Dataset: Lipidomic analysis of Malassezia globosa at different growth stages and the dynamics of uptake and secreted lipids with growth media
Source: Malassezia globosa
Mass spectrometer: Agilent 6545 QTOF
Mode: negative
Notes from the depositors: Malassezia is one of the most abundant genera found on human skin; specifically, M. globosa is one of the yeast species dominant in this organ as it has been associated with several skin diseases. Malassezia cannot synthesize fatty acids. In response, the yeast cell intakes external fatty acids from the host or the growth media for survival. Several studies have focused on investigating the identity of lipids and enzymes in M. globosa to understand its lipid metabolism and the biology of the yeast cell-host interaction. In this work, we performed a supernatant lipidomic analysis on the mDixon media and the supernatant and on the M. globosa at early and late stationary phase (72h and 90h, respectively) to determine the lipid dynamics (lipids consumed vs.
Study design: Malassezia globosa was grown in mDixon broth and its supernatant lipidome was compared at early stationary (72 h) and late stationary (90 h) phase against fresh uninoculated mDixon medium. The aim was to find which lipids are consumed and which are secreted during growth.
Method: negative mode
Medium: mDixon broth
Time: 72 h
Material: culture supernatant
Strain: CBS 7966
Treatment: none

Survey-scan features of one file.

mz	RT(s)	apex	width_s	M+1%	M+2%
129.002	895	1.1e3	11	-	-
490.320	895	9.2e2	10	-	-
193.012	895	9.8e2	12	-	-
202.998	896	1.4e3	4	-	-
192.015	898	1.3e3	3	-	-
193.012	899	1.2e3	5	-	-
119.025	900	9.5e2	20	-	-
284.269	903	9.1e2	5	-	-
102.005	903	9.3e2	12	-	-
278.035	905	1.0e3	4	-	-
132.868	906	1.4e3	7	-	-
134.894	906	1.2e3	14	-	-
104.021	906	9.8e2	9	-	-
174.024	906	1.5e3	21	-	-
235.023	907	1.3e3	3	-	-
165.041	907	1.0e3	3	-	-
112.007	907	1.8e3	11	-	-
186.956	907	9.1e2	17	-	-
417.323	907	2.2e3	8	-	-
250.022	907	1.2e3	7	-	-
159.023	907	1.2e3	2	-	-
249.021	908	2.1e3	8	-	-
989.234	908	1.3e3	4	61	-
262.039	908	1.1e3	9	-	-
147.009	908	2.4e3	32	-	-
729.618	908	1.7e3	11	-	-
219.029	908	1.6e3	13	-	-
275.019	908	9.6e2	11	-	-
502.324	908	9.3e2	9	-	-
709.152	909	1.1e3	5	-	-
1175.780	909	1.1e3	9	94	-
232.013	909	2.2e3	13	-	-
451.294	909	1.5e3	10	-	-
443.351	909	1.2e3	6	-	-
239.060	909	1.1e3	3	-	-
265.148	909	1.1e3	9	-	-
471.382	909	1.0e3	11	-	-
472.315	910	9.4e2	7	-	-
161.004	910	1.3e3	10	-	-
559.330	910	1.9e3	7	-	-
